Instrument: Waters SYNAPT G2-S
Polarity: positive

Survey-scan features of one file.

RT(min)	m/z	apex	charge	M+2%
13.28	148.087	2.1e3	-	-
13.28	213.110	1.8e3	-	-
13.28	650.848	1.6e3	-	-
13.28	630.781	1.2e3	-	-
13.28	189.114	1.1e3	-	-
13.28	171.100	9.0e2	-	-
13.28	479.847	9.0e2	-	-
13.28	100.112	8.4e2	-	-
13.28	405.172	8.0e2	-	-
13.28	463.871	7.6e2	-	-
13.28	259.914	6.4e2	-	-
13.28	275.888	6.3e2	-	-
13.28	216.922	5.8e2	-	-
13.28	292.071	5.8e2	-	-
13.28	380.896	5.7e2	-	-
13.28	294.938	5.4e2	-	-
13.28	148.112	5.4e2	-	-
13.28	845.692	5.2e2	-	-
13.28	353.207	5.0e2	-	-
13.28	631.105	5.0e2	-	-
13.28	810.734	4.9e2	-	-
13.28	684.790	4.7e2	-	-
13.28	427.835	4.6e2	-	-
13.28	547.832	4.5e2	-	-
13.28	190.097	4.4e2	-	-
13.28	616.809	4.2e2	-	-
13.28	411.861	3.8e2	-	-
13.28	840.687	3.3e2	-	-
13.28	165.048	3.3e2	-	-
13.28	313.161	3.3e2	-	-
13.34	230.140	3.3e3	-	-
13.34	194.117	2.8e3	-	-
13.34	190.912	2.7e3	-	-
13.34	248.870	2.1e3	-	-
13.34	206.885	8.9e2	-	-
13.34	134.070	6.5e2	-	-
13.34	156.080	3.2e2	-	-
13.48	101.950	3.3e3	-	-
13.48	122.964	3.0e3	-	-
13.48	109.969	3.0e3	-	-
13.48	108.962	2.6e3	-	-
13.48	133.064	1.2e3	-	-
13.48	113.940	8.0e2	-	-
13.56	213.888	2.1e3	-	-
13.56	197.916	2.0e3	-	-
13.61	230.889	2.7e3	-	-
13.61	201.955	7.4e2	-	-
13.61	246.859	5.0e2	-	-
13.61	127.979	4.9e2	-	-
13.61	154.990	4.3e2	-	-
13.67	116.975	1.1e3	-	-
13.67	160.964	8.7e2	-	-
13.67	115.979	7.5e2	-	-
13.67	214.386	4.9e2	-	-
13.67	155.962	3.9e2	-	-
13.67	347.815	3.7e2	-	-
13.67	146.951	3.4e2	-	-
13.67	148.112	3.0e2	-	-
13.75	247.892	1.8e3	-	-
13.75	201.887	1.7e3	-	-
13.75	111.968	1.2e3	-	-
13.75	279.863	1.0e3	-	-
13.75	219.898	8.8e2	-	-
13.75	291.859	4.7e2	-	-
13.75	269.876	4.6e2	-	-
13.75	176.934	3.6e2	-	-
13.75	321.886	3.5e2	-	-
13.75	221.912	2.4e2	-	-
13.75	312.839	2.4e2	-	-
13.75	107.960	2.3e2	-	-
13.75	390.814	2.2e2	-	-
13.81	142.966	3.1e3	-	-
13.81	172.977	2.6e3	1	-
13.81	131.951	1.9e3	-	-
13.81	145.930	1.5e3	-	-
13.81	101.940	1.4e3	-	-
13.81	303.882	1.4e3	-	-
13.81	234.862	1.2e3	-	-
13.81	392.813	1.1e3	-	-
13.81	135.992	1.0e3	-	-
13.81	114.964	8.7e2	-	-
13.81	172.862	8.3e2	-	-
13.81	222.958	7.0e2	-	-
13.81	367.824	6.6e2	-	-
13.81	136.463	5.7e2	-	-
13.81	361.820	5.5e2	-	-
13.81	228.887	5.2e2	-	-
13.81	185.892	4.8e2	-	-
13.81	216.932	4.2e2	-	-
13.81	183.956	4.1e2	-	-
13.81	260.861	4.0e2	-	-
13.81	115.939	3.4e2	-	-
13.81	409.760	3.4e2	-	-
13.81	261.907	2.9e2	-	-
13.81	162.937	2.6e2	-	-
13.81	425.785	2.6e2	-	-
13.81	180.920	2.6e2	-	-
13.81	128.951	2.5e2	-	-
13.81	194.948	2.2e2	-	-
13.81	129.956	2.2e2	-	-
13.81	289.911	2.1e2	-	-
13.81	309.861	1.8e2	-	-
13.88	208.943	3.3e3	-	-
13.88	130.966	3.2e3	-	-
13.88	167.917	3.1e3	1	-
13.88	262.856	3.0e3	-	-
13.88	114.972	2.9e3	-	-
13.88	181.932	1.9e3	-	-
13.88	196.912	1.6e3	-	-
13.88	307.860	1.5e3	-	-
13.88	275.887	1.5e3	-	-
13.88	411.754	1.1e3	1	-
13.88	218.866	1.0e3	-	-
13.88	124.956	9.8e2	-	-
13.88	100.933	8.9e2	-	-
13.88	246.863	7.9e2	-	-
13.88	396.789	7.0e2	-	-
13.88	453.784	6.2e2	-	-
13.88	348.886	4.3e2	-	-
13.88	149.954	4.2e2	-	-
13.88	168.924	4.1e2	-	-
13.88	343.811	3.5e2	-	-
13.88	325.869	3.4e2	-	-
13.88	240.390	3.4e2	-	-
13.88	220.386	3.2e2	-	-
13.88	173.869	2.7e2	-	-
13.88	205.415	2.6e2	-	-
13.88	252.828	2.5e2	-	-
13.88	301.887	2.5e2	-	-
13.88	326.867	2.4e2	-	-
13.88	339.829	2.4e2	-	-
13.88	252.873	2.2e2	-	-
13.88	207.932	2.1e2	-	-
13.88	339.894	1.6e2	-	-
13.88	156.993	1.5e2	-	-
13.94	192.923	2.0e3	-	-
13.94	276.884	1.2e3	1	-
13.94	227.884	7.4e2	-	-
13.94	177.901	5.3e2	-	-
13.94	124.976	5.3e2	-	-
13.94	177.967	4.8e2	-	-
13.94	385.836	4.6e2	-	-
13.94	181.414	3.4e2	-	-
13.94	280.866	3.0e2	-	-
13.94	110.961	2.9e2	-	-
13.94	369.830	2.2e2	-	-
13.94	135.945	1.9e2	-	-
13.94	305.866	1.8e2	-	-
14.02	116.951	1.0e3	-	-
14.02	197.902	7.9e2	-	-
14.02	322.888	6.5e2	-	-
14.02	188.937	6.2e2	-	-
14.02	186.956	5.6e2	-	-
14.02	445.804	4.2e2	-	-
14.02	166.933	3.8e2	-	-
14.02	234.940	3.7e2	-	-
14.02	323.830	2.9e2	-	-
14.02	285.847	2.4e2	-	-
14.02	143.968	2.4e2	-	-
14.02	234.918	2.2e2	-	-
14.02	207.881	2.1e2	-	-
14.02	220.924	2.1e2	-	-
14.02	201.927	1.9e2	-	-
14.08	149.907	8.0e2	-	-
14.08	149.927	4.9e2	-	-
14.08	343.808	4.4e2	-	-
14.08	238.934	4.2e2	-	-
14.08	248.904	2.5e2	-	-
14.08	194.939	2.2e2	-	-
14.08	264.932	1.7e2	-	-
14.08	131.969	1.7e2	-	-
14.08	256.878	1.7e2	-	-
14.13	131.962	5.8e2	-	-
14.13	173.983	5.5e2	-	-
14.13	251.900	4.3e2	-	-
14.13	210.930	4.3e2	-	-
14.13	185.927	3.2e2	-	-
14.13	543.686	2.1e2	-	-
14.13	177.127	2.0e2	-	-
14.13	119.090	1.3e2	-	-
14.21	193.930	6.1e2	-	-
14.21	194.928	5.7e2	-	-
14.21	250.954	5.0e2	-	-
14.21	197.914	4.2e2	-	-
14.21	288.917	3.8e2	-	-
14.21	304.796	2.2e2	-	-
14.21	408.855	2.1e2	-	-
14.21	177.922	1.7e2	-	-
14.21	331.843	1.4e2	-	-
14.27	206.948	3.0e2	-	-
14.27	247.881	2.3e2	-	-
14.27	335.856	2.0e2	-	-
14.27	471.783	2.0e2	-	-
14.27	294.893	1.8e2	-	-
14.27	175.919	1.4e2	-	-
14.34	102.013	4.5e2	-	-
14.34	179.937	1.9e2	-	-
14.34	235.875	1.3e2	-	-
14.40	367.829	4.4e2	-	-
14.40	217.893	3.5e2	-	-
14.40	325.857	2.2e2	-	-
14.40	337.858	2.0e2	-	-
14.48	266.915	3.3e2	-	-
14.54	270.886	1.8e2	-	-
14.59	166.935	2.3e2	-	-
14.73	286.881	1.6e2	-	-
